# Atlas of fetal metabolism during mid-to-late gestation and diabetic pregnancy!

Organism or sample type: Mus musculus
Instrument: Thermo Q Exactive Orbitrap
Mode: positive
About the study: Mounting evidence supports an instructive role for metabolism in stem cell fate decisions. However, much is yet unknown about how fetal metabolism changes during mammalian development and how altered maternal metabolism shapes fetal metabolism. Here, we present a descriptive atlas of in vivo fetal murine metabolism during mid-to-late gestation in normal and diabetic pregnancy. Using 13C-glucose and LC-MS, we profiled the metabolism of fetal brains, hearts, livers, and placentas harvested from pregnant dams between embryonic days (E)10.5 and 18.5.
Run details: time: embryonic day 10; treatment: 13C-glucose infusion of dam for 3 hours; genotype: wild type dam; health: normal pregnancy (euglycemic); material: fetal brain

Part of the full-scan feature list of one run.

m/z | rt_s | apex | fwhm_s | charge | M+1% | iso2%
292.9075 | 1001 | 6.7e4 | 45 | - | - | -
274.8630 | 1001 | 6.6e4 | 29 | - | - | -
168.9575 | 1001 | 6.4e4 | 35 | - | - | -
318.8411 | 1001 | 6.2e4 | 22 | - | - | -
567.8416 | 1001 | 5.7e4 | 16 | - | - | -
380.9830 | 1001 | 4.6e4 | 25 | - | - | -
106.9838 | 1001 | 4.0e4 | 29 | - | - | -
826.7364 | 1001 | 3.6e4 | 26 | - | - | -
186.9117 | 1001 | 3.4e4 | 26 | - | - | -
106.9600 | 1001 | 3.4e4 | 32 | - | - | -
212.9701 | 1001 | 3.2e4 | 25 | - | - | -
640.8332 | 1004 | 1.5e5 | 16 | - | - | -
629.8417 | 1004 | 1.4e5 | 16 | - | - | -
724.8152 | 1004 | 1.4e5 | 13 | - | - | -
682.8241 | 1004 | 1.3e5 | 16 | - | - | -
766.8066 | 1004 | 1.1e5 | 16 | - | - | -
671.8332 | 1004 | 1.1e5 | 16 | - | - | -
713.8239 | 1004 | 1.0e5 | 16 | - | - | -
587.8508 | 1004 | 1.0e5 | 13 | - | - | -
128.9413 | 1004 | 9.3e4 | 35 | - | - | -
296.9748 | 1004 | 8.6e4 | 25 | - | - | -
609.8324 | 1004 | 6.5e4 | 13 | - | - | -
235.0801 | 1004 | 4.9e4 | 90 | - | - | -
962.7649 | 1004 | 3.4e4 | 13 | - | - | -
440.8376 | 1007 | 2.4e5 | 19 | - | - | -
710.8200 | 1007 | 2.4e5 | 19 | - | - | -
586.8199 | 1007 | 1.9e5 | 19 | - | - | -
816.7841 | 1007 | 1.9e5 | 16 | - | - | -
670.8020 | 1007 | 1.8e5 | 19 | - | - | -
462.8192 | 1007 | 1.8e5 | 19 | - | - | -
794.8027 | 1007 | 1.5e5 | 13 | - | - | -
524.8197 | 1007 | 1.4e5 | 16 | - | - | -
900.7670 | 1007 | 1.2e5 | 13 | - | - | -
144.9075 | 1007 | 1.2e5 | 23 | - | - | -
754.7839 | 1007 | 1.0e5 | 16 | - | - | -
692.7839 | 1007 | 9.3e4 | 19 | - | - | -
598.8423 | 1007 | 9.1e4 | 16 | - | - | -
808.7972 | 1007 | 8.9e4 | 13 | - | - | -
690.8110 | 1007 | 7.8e4 | 13 | - | - | -
502.8110 | 1007 | 6.8e4 | 19 | - | - | -
